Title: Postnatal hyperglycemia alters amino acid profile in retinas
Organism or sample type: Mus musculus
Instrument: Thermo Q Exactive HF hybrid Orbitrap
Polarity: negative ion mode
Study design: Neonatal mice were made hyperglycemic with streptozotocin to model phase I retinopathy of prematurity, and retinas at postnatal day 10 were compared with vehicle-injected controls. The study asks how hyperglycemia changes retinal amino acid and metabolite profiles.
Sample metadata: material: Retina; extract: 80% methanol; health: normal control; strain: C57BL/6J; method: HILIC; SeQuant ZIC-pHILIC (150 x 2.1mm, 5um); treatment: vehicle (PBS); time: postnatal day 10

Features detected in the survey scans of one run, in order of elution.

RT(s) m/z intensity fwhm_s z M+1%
1153 291.0547 7.0e4 26 1 10
1153 265.0567 6.1e4 23 - -
1153 251.0620 5.8e4 26 1 10
1153 419.1497 1.9e4 19 - -
1153 152.1079 1.4e4 18 - -
1155 397.0190 2.0e4 39 - -
1155 239.1395 1.4e4 116 - -
1156 96.9762 8.5e4 240 - -
1156 147.0287 2.2e4 35 - -
1156 145.0662 1.6e4 22 - -
1156 193.1040 1.6e4 29 - -
1156 135.0287 1.4e4 39 - -
1156 321.0599 1.3e4 22 - -
1157 321.1994 1.8e4 25 - -
1157 327.0772 1.4e4 22 - -
1157 335.0447 1.3e4 29 - -
1159 508.9272 1.2e4 14 - -
1160 92.0242 3.4e4 89 - -
1160 118.9170 3.0e4 19 - -
1160 486.9454 1.7e4 14 - -
1163 340.8396 4.4e4 19 - -
1164 158.9243 5.6e4 19 - -
1164 362.8218 2.6e4 15 - -
1167 106.0398 3.0e4 5 - -
1167 91.0054 1.7e4 18 - -
1168 93.0177 4.4e4 19 - -
1174 92.0242 2.6e4 21 - -
1178 91.0048 1.5e4 18 - -
1178 312.9138 1.4e4 36 - -
1179 91.0385 1.7e4 17 - -
1182 94.9960 2.7e4 28 - -
1182 192.9187 1.5e4 49 - -
1184 93.0177 4.4e4 15 - -
1185 400.8676 2.3e4 33 - -
1188 78.9578 5.4e4 161 - -
1190 394.8507 1.2e4 35 - -
1190 370.8724 1.1e4 28 - -
1192 398.8241 3.1e4 18 - -
1192 194.9389 2.8e4 35 - -
1197 174.9542 4.1e4 11 - -
1197 91.0387 1.8e4 15 - -
1199 94.9630 2.5e4 26 - -
1200 94.9963 2.7e4 17 - -
1200 98.9656 1.5e4 38 - -
1202 194.9388 2.1e4 10 - -
1203 232.9241 7.1e4 312 - -
1204 80.9640 5.7e4 122 - -
1204 174.9538 5.5e4 319 - -
1204 400.9976 1.2e4 31 - -
1206 173.9565 7.6e4 344 - -
1206 94.9623 2.9e4 12 - -
1206 341.0427 2.5e4 31 - -
1206 173.0616 1.7e4 11 - -
1206 337.0267 1.2e4 37 - -
1207 91.0048 1.7e4 12 - -
1208 301.0502 6.9e4 31 - -
1208 279.0682 3.4e4 27 1 9
1208 91.0386 2.1e4 15 - -
1208 391.1797 2.0e4 19 - -
1208 347.2157 1.9e4 15 - -
1208 335.0258 1.7e4 30 - -
1208 295.0332 1.5e4 27 - -
1210 235.0782 1.0e5 28 - -
1210 178.0588 4.1e4 24 - -
1210 258.0815 2.2e4 21 - -
1210 315.0448 1.9e4 28 - -
1210 385.0327 1.5e4 32 - -
1210 289.0766 1.3e4 24 - -
1210 174.9611 1.1e4 136 - -
1211 369.1976 4.0e4 17 - -
1211 257.0862 3.8e4 24 - -
1211 138.0922 3.5e4 23 - -
1211 379.2059 2.5e4 16 - -
1211 293.0629 2.4e4 30 - -
1211 174.1004 2.4e4 21 - -
1211 229.0612 1.8e4 26 - -
1211 407.0145 1.6e4 35 - -
1211 271.0810 1.3e4 21 - -
1211 357.2239 1.3e4 19 - -
1211 293.0535 1.3e4 27 - -
1211 363.0507 1.2e4 27 - -
1212 94.9960 2.9e4 27 - -
1212 156.0767 1.9e4 23 - -
1212 173.1442 1.6e4 27 - -
1214 205.0937 7.2e4 27 - -
1214 245.0865 3.2e4 28 - -
1214 267.0946 1.4e4 28 - -
1214 173.0630 1.4e4 11 - -
1215 182.1083 2.7e4 27 - -
1215 147.0287 2.1e4 52 - -
1216 154.9462 9.7e4 62 - -
1216 311.0585 2.4e4 31 - -
1216 98.9656 1.8e4 126 - -
1218 118.9170 2.2e4 38 - -
1222 91.0365 1.8e4 64 - -
1222 233.9236 1.1e4 219 - -
1224 313.9306 2.4e4 156 - -
1229 94.9630 2.8e4 56 - -
1229 194.9389 2.4e4 31 - -
1230 94.9963 2.5e4 10 - -
